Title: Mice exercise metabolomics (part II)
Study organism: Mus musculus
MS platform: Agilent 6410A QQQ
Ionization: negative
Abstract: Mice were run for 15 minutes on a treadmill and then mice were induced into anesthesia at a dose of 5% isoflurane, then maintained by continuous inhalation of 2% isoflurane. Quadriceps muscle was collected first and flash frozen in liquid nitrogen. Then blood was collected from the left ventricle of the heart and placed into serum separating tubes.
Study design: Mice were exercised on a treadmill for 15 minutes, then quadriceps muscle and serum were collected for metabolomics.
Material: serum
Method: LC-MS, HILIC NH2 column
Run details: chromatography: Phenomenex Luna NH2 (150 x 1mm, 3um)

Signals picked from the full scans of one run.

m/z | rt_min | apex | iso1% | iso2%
330.080 | 12.35 | 1.1e3 | - | -
170.834 | 12.36 | 1.3e3 | - | -
635.356 | 12.36 | 7.1e2 | - | -
705.992 | 12.38 | 1.3e3 | - | -
1031.982 | 12.38 | 1.3e3 | - | -
316.063 | 12.38 | 1.0e3 | - | -
1030.011 | 12.38 | 8.1e2 | - | -
196.903 | 12.38 | 8.0e2 | - | -
280.986 | 12.38 | 8.0e2 | - | -
855.980 | 12.38 | 7.8e2 | - | -
331.105 | 12.40 | 1.2e3 | - | -
256.235 | 12.40 | 1.1e3 | - | -
329.093 | 12.40 | 9.1e2 | - | -
176.052 | 12.43 | 8.9e2 | - | -
227.203 | 12.43 | 8.2e2 | - | -
336.904 | 12.43 | 7.2e2 | - | -
312.914 | 12.45 | 1.5e3 | - | -
174.832 | 12.45 | 8.0e2 | - | -
304.068 | 12.45 | 7.0e2 | - | -
255.826 | 12.45 | 6.7e2 | - | -
162.843 | 12.46 | 1.8e3 | - | -
287.917 | 12.46 | 1.3e3 | - | -
330.083 | 12.46 | 1.0e3 | - | -
132.874 | 12.46 | 9.2e2 | - | -
258.925 | 12.48 | 2.2e3 | - | -
234.928 | 12.48 | 1.8e3 | - | -
339.035 | 12.48 | 1.7e3 | - | -
263.056 | 12.48 | 1.3e3 | - | -
327.024 | 12.48 | 1.1e3 | - | -
174.958 | 12.48 | 9.8e2 | - | -
92.930 | 12.48 | 8.2e2 | - | -
233.929 | 12.50 | 1.8e3 | - | -
180.992 | 12.51 | 9.4e2 | - | -
194.909 | 12.53 | 1.8e3 | - | -
168.838 | 12.53 | 9.7e2 | - | -
129.093 | 12.53 | 8.4e2 | - | -
705.994 | 12.53 | 7.7e2 | - | -
417.076 | 12.53 | 7.0e2 | - | -
248.045 | 12.55 | 1.9e3 | - | -
115.080 | 12.55 | 1.4e3 | - | -
